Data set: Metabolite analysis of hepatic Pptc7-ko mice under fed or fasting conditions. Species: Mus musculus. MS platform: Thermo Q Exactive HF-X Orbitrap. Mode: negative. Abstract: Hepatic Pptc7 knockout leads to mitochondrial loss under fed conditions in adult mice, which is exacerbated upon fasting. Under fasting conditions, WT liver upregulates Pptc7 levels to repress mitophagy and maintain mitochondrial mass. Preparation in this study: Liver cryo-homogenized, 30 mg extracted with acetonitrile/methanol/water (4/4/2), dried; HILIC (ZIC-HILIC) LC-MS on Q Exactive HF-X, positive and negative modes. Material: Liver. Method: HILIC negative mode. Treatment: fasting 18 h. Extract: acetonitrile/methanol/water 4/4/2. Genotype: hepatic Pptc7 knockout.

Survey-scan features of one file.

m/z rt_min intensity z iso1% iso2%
343.021 10.97 1.5e6 - - -
346.482 10.97 1.4e6 - - -
554.137 10.97 1.3e6 1 31 -
409.051 10.97 8.3e5 - - -
91.029 10.97 8.1e5 - - -
267.054 10.97 7.7e5 - - -
342.788 10.97 5.5e5 - - -
445.981 10.98 3.9e6 1 19 -
698.161 10.98 1.9e6 1 24 -
120.970 10.99 3.7e6 - - -
175.035 10.99 3.3e6 - - -
621.038 10.99 2.3e6 1 18 -
310.015 10.99 1.1e6 - - -
287.136 10.99 7.7e5 - - -
208.028 10.99 6.8e5 - - -
217.071 11.00 8.9e5 - - -
321.130 11.00 6.2e5 - - -
235.953 11.01 5.1e6 - - -
173.056 11.01 4.4e6 1 5 -
306.066 11.01 2.2e6 - - -
520.021 11.01 2.1e6 1 19 -
132.914 11.01 1.9e6 - - -
313.931 11.01 1.6e6 - - -
133.111 11.01 1.3e6 - - -
579.988 11.01 1.2e6 - - -
597.999 11.01 1.2e6 - - -
132.986 11.01 9.1e5 - - -
419.014 11.01 9.1e5 - - -
256.919 11.01 5.5e5 - - -
272.883 11.02 4.5e6 - - -
116.928 11.02 4.3e6 - - -
331.126 11.02 3.7e6 - - -
124.006 11.02 3.2e6 - - -
208.934 11.02 2.7e6 - - -
370.869 11.02 2.3e6 1 21 16
210.931 11.02 1.2e6 - - -
467.091 11.02 1.2e6 1 21 -
314.966 11.02 1.1e6 - - -
146.965 11.02 1.1e6 - - -
273.883 11.02 9.6e5 - - -
365.052 11.02 9.1e5 - - -
322.060 11.02 8.1e5 - - -
401.016 11.02 6.1e5 - - -
396.865 11.02 5.4e5 - - -
233.924 11.03 4.8e6 1 12 7
236.988 11.03 4.6e6 - - -
234.921 11.03 3.9e6 - - -
304.115 11.03 3.9e6 1 11 -
336.899 11.03 2.9e6 1 30 14
449.065 11.03 2.4e6 - - -
134.894 11.03 2.3e6 - - -
183.006 11.03 1.9e6 - - -
196.903 11.03 1.9e6 - - -
192.911 11.03 1.7e6 - - -
311.902 11.03 1.5e6 - - -
343.091 11.03 1.4e6 - - -
312.899 11.03 1.3e6 - - -
293.891 11.03 1.3e6 - - -
235.991 11.03 1.1e6 - - -
264.109 11.03 9.3e5 - - -
318.119 11.03 9.1e5 - - -
523.958 11.03 7.6e5 - - -
335.902 11.03 7.4e5 - - -
294.888 11.03 7.2e5 - - -
136.891 11.03 7.0e5 - - -
466.005 11.03 6.8e5 - - -
276.931 11.03 6.8e5 - - -
234.976 11.03 6.7e5 - - -
299.061 11.03 5.9e5 - - -
392.114 11.03 5.7e5 - - -
274.880 11.03 5.7e5 - - -
444.023 11.04 3.5e6 1 14 -
348.903 11.04 3.3e6 1 17 20
79.956 11.04 3.0e6 - - -
178.963 11.04 2.1e6 - - -
260.984 11.04 1.8e6 - - -
272.922 11.04 1.4e6 - - -
131.082 11.04 1.3e6 - - -
271.925 11.04 1.3e6 1 19 -
196.885 11.04 9.7e5 - - -
293.945 11.04 9.4e5 - - -
116.982 11.04 7.6e5 - - -
174.051 11.04 6.6e5 - - -
218.944 11.04 6.4e5 - - -
420.108 11.04 6.3e5 - - -
295.049 11.04 6.2e5 - - -
97.958 11.05 3.6e6 - - -
176.941 11.05 1.5e6 - - -
156.926 11.05 1.3e6 - - -
423.066 11.05 6.0e5 - - -
97.194 11.05 5.6e5 - - -
152.002 11.06 1.1e6 - - -
322.045 11.06 1.1e6 - - -
96.725 11.06 6.6e5 - - -
330.892 11.06 4.5e6 1 14 13
254.911 11.06 4.4e6 - - -
253.914 11.06 4.0e6 1 21 11
495.102 11.06 2.9e6 2 44 -
430.077 11.06 2.7e6 1 13 -
332.110 11.06 2.3e6 1 11 -
536.069 11.06 9.3e5 - - -
415.066 11.06 8.6e5 - - -
408.869 11.06 7.5e5 - - -
426.880 11.06 7.3e5 - - -
280.011 11.07 4.3e6 1 7 -
216.909 11.07 2.7e6 - - -
258.029 11.07 1.0e6 - - -
312.882 11.07 7.6e5 - - -
129.018 11.08 2.2e6 - - -
97.020 11.08 1.5e6 - - -
85.029 11.08 1.2e6 - - -
272.056 11.08 7.3e5 - - -
301.993 11.08 6.2e5 - - -
294.038 11.08 5.7e5 - - -
339.076 11.08 5.5e5 - - -
88.987 11.09 2.5e6 - - -
358.037 11.09 2.4e6 - - -
317.099 11.09 2.2e6 1 13 -
303.084 11.09 1.7e6 - - -
283.049 11.09 1.7e6 - - -
214.048 11.09 1.6e6 - - -
220.028 11.09 1.4e6 - - -
259.987 11.09 1.4e6 - - -
202.017 11.09 1.2e6 - - -
439.566 11.09 1.0e6 2 36 -
143.034 11.09 8.0e5 - - -
412.004 11.09 7.5e5 - - -
197.986 11.09 7.1e5 - - -
351.105 11.09 6.1e5 - - -
160.664 11.09 5.7e5 - - -
219.051 11.09 5.5e5 - - -
334.027 11.10 2.0e6 - - -
157.013 11.10 1.7e6 - - -
160.559 11.10 7.2e5 - - -
159.565 11.10 6.8e5 - - -
197.022 11.10 6.1e5 - - -
98.060 11.11 4.2e6 - - -
343.112 11.11 3.0e6 1 11 -
161.058 11.11 2.8e6 - - -
114.055 11.11 1.9e6 - - -
235.953 11.11 1.9e6 - - -
357.139 11.11 7.6e5 - - -
335.157 11.11 7.6e5 - - -
96.008 11.11 7.2e5 - - -
96.045 11.11 6.2e5 - - -
223.057 11.11 6.1e5 - - -
242.065 11.11 5.8e5 - - -
271.057 11.12 4.8e6 1 12 -
198.017 11.12 8.8e5 - - -
171.040 11.12 7.6e5 - - -
365.094 11.12 6.6e5 - - -
155.046 11.12 6.3e5 - - -
129.055 11.12 5.9e5 - - -
203.067 11.13 2.4e6 - - -
506.080 11.13 1.7e6 - - -
189.076 11.13 1.3e6 - - -
332.172 11.13 1.3e6 - - -
185.056 11.13 8.5e5 - - -
302.161 11.13 7.9e5 - - -
159.066 11.13 7.5e5 - - -
113.936 11.14 2.0e6 - - -
613.104 11.14 7.8e5 - - -
436.973 11.15 1.7e6 - - -
323.399 11.15 9.6e5 - - -
211.001 11.15 9.2e5 - - -
588.076 11.16 4.6e6 1 21 -
239.023 11.16 4.5e6 - - -
500.932 11.16 4.5e6 1 24 8
496.994 11.16 4.4e6 1 16 -
420.996 11.16 3.8e6 1 8 -
345.011 11.16 3.7e6 1 12 -
422.529 11.16 3.3e6 1 12 -
504.980 11.16 1.7e6 - - -
669.047 11.16 1.7e6 - - -
405.032 11.16 1.6e6 - - -
427.002 11.16 1.6e6 - - -
574.972 11.16 1.4e6 1 29 -
748.989 11.16 1.3e6 - - -
280.023 11.16 1.2e6 - - -
457.050 11.16 1.2e6 - - -
766.999 11.16 8.3e5 - - -
670.092 11.16 7.5e5 - - -
111.019 11.16 7.0e5 - - -
322.725 11.16 6.8e5 - - -
420.960 11.16 6.3e5 - - -
582.957 11.16 6.0e5 - - -
349.025 11.16 5.9e5 - - -
652.949 11.16 5.4e5 - - -
269.034 11.17 2.3e6 - - -
556.961 11.17 1.6e6 1 24 16
443.507 11.17 9.9e5 - - -
560.141 11.18 4.2e6 1 24 -
554.955 11.18 3.7e6 1 16 -
322.653 11.18 1.6e6 - - -
208.934 11.18 9.8e5 - - -
262.057 11.18 8.8e5 - - -
304.104 11.18 7.2e5 - - -
476.977 11.18 6.7e5 - - -
323.411 11.18 6.3e5 - - -
279.567 11.18 6.1e5 - - -
